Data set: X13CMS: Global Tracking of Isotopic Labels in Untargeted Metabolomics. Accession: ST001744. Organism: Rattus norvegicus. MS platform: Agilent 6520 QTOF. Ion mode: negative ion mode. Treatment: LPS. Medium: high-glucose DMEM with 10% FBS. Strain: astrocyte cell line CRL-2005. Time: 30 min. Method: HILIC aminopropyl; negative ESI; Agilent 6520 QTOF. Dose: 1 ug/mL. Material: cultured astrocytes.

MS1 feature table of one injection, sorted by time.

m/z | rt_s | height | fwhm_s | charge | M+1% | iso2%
1228.927 | 1062 | 2.5e3 | 18 | - | - | -
1195.949 | 1062 | 2.3e3 | 9 | - | - | -
1317.940 | 1062 | 2.3e3 | 9 | - | - | -
1048.971 | 1063 | 5.3e3 | 128 | - | - | -
926.972 | 1063 | 3.6e3 | 85 | - | - | -
814.484 | 1063 | 3.3e3 | 86 | - | - | -
591.020 | 1063 | 3.2e3 | 69 | - | - | -
844.470 | 1063 | 3.0e3 | 59 | - | - | -
1364.935 | 1063 | 2.9e3 | 45 | - | - | -
1107.945 | 1063 | 2.8e3 | 8 | - | - | -
181.063 | 1063 | 2.6e3 | 10 | - | - | -
1475.923 | 1063 | 2.4e3 | 25 | - | - | -
1429.935 | 1063 | 2.3e3 | 8 | - | - | -
1188.923 | 1064 | 3.5e3 | 53 | - | - | -
1281.978 | 1064 | 3.2e3 | 136 | - | - | -
884.468 | 1064 | 3.1e3 | 52 | - | - | -
1187.921 | 1064 | 2.9e3 | 21 | - | - | -
962.981 | 1064 | 2.8e3 | 27 | - | - | -
1201.447 | 1064 | 2.5e3 | 18 | 2 | 115 | -
1257.925 | 1064 | 2.4e3 | 11 | - | - | -
1411.887 | 1064 | 2.3e3 | 28 | - | - | -
855.993 | 1065 | 1.1e4 | 160 | - | - | -
843.962 | 1065 | 6.4e3 | 73 | - | - | -
802.960 | 1065 | 5.8e3 | 70 | - | - | -
871.943 | 1065 | 4.1e3 | 69 | - | - | -
1037.940 | 1065 | 3.5e3 | 55 | - | - | -
1199.937 | 1065 | 3.2e3 | 16 | - | - | -
1216.915 | 1065 | 2.8e3 | 47 | - | - | -
1463.911 | 1065 | 2.5e3 | 36 | - | - | -
744.995 | 1065 | 2.3e3 | 5 | - | - | -
760.961 | 1066 | 4.9e3 | 56 | - | - | -
732.971 | 1066 | 3.7e3 | 64 | - | - | -
1270.927 | 1066 | 3.3e3 | 55 | - | - | -
773.483 | 1066 | 3.2e3 | 66 | - | - | -
1119.452 | 1066 | 2.6e3 | 35 | - | - | -
1283.453 | 1066 | 2.6e3 | 31 | - | - | -
1254.467 | 1066 | 2.5e3 | 8 | - | - | -
1423.896 | 1066 | 2.4e3 | 23 | - | - | -
1313.918 | 1066 | 2.2e3 | 7 | - | - | -
842.964 | 1067 | 6.1e3 | 67 | - | - | -
953.945 | 1067 | 3.9e3 | 67 | - | - | -
1288.938 | 1067 | 2.9e3 | 8 | - | - | -
1078.449 | 1067 | 2.8e3 | 53 | - | - | -
1089.471 | 1067 | 2.7e3 | 41 | - | - | -
1476.900 | 1067 | 2.5e3 | 15 | - | - | -
1212.467 | 1067 | 2.4e3 | 8 | - | - | -
1354.918 | 1067 | 2.3e3 | 20 | - | - | -
1458.920 | 1067 | 2.3e3 | 4 | - | - | -
954.943 | 1068 | 5.1e3 | 60 | 1 | 70 | -
1241.955 | 1068 | 4.4e3 | 100 | - | - | -
1311.927 | 1068 | 3.3e3 | 29 | - | - | -
1434.918 | 1068 | 2.9e3 | 15 | - | - | -
1341.897 | 1068 | 2.7e3 | 24 | - | - | -
1271.425 | 1068 | 2.3e3 | 8 | - | - | -
1277.930 | 1068 | 2.4e3 | 8 | - | - | -
913.951 | 1069 | 7.7e3 | 59 | - | - | -
1036.944 | 1069 | 4.9e3 | 64 | - | - | -
1118.944 | 1069 | 4.2e3 | 60 | - | - | -
1370.919 | 1069 | 2.9e3 | 9 | - | - | -
1194.935 | 1069 | 2.8e3 | 7 | - | - | -
1211.949 | 1069 | 2.8e3 | 7 | - | - | -
1329.897 | 1069 | 2.7e3 | 19 | - | - | -
1254.923 | 1069 | 2.6e3 | 12 | - | - | -
900.938 | 1069 | 2.6e3 | 19 | - | - | -
1176.912 | 1069 | 2.6e3 | 14 | - | - | -
1452.906 | 1069 | 2.5e3 | 13 | - | - | -
1269.915 | 1069 | 2.5e3 | 18 | - | - | -
1359.897 | 1069 | 2.4e3 | 9 | - | - | -
1113.961 | 1069 | 2.4e3 | 11 | - | - | -
1346.938 | 1069 | 2.4e3 | 8 | - | - | -
1257.905 | 1069 | 2.3e3 | 11 | - | - | -
1131.951 | 1069 | 2.3e3 | 8 | - | - | -
1031.489 | 1069 | 2.2e3 | 9 | 2 | 132 | -
761.958 | 1070 | 5.0e3 | 57 | 2 | 49 | -
1124.991 | 1070 | 4.0e3 | 9 | - | - | -
983.925 | 1070 | 3.9e3 | 45 | - | - | -
843.467 | 1070 | 3.3e3 | 50 | - | - | -
1112.944 | 1070 | 2.9e3 | 7 | - | - | -
1008.465 | 1070 | 2.9e3 | 29 | - | - | -
1260.906 | 1070 | 2.7e3 | 33 | - | - | -
1381.902 | 1070 | 2.7e3 | 37 | - | - | -
1079.949 | 1070 | 2.6e3 | 58 | - | - | -
1083.956 | 1070 | 2.4e3 | 8 | - | - | -
996.945 | 1071 | 7.6e3 | 73 | - | - | -
1076.951 | 1071 | 7.2e3 | 76 | - | - | -
1229.933 | 1071 | 3.5e3 | 55 | - | - | -
1206.954 | 1071 | 3.2e3 | 8 | - | - | -
1107.922 | 1071 | 3.2e3 | 33 | - | - | -
1265.946 | 1071 | 3.0e3 | 9 | - | - | -
1299.905 | 1071 | 3.0e3 | 39 | - | - | -
1287.894 | 1071 | 2.6e3 | 18 | - | - | -
1105.931 | 1071 | 2.5e3 | 35 | - | - | -
802.465 | 1071 | 2.5e3 | 50 | - | - | -
1369.890 | 1071 | 2.4e3 | 7 | 1 | 121 | -
1207.929 | 1071 | 2.3e3 | 7 | - | - | -
872.943 | 1072 | 6.1e3 | 60 | - | - | -
1024.926 | 1072 | 4.3e3 | 52 | - | - | -
719.962 | 1072 | 3.5e3 | 44 | - | - | -
1030.962 | 1072 | 3.4e3 | 4 | - | - | -
803.463 | 1072 | 2.9e3 | 52 | - | - | -
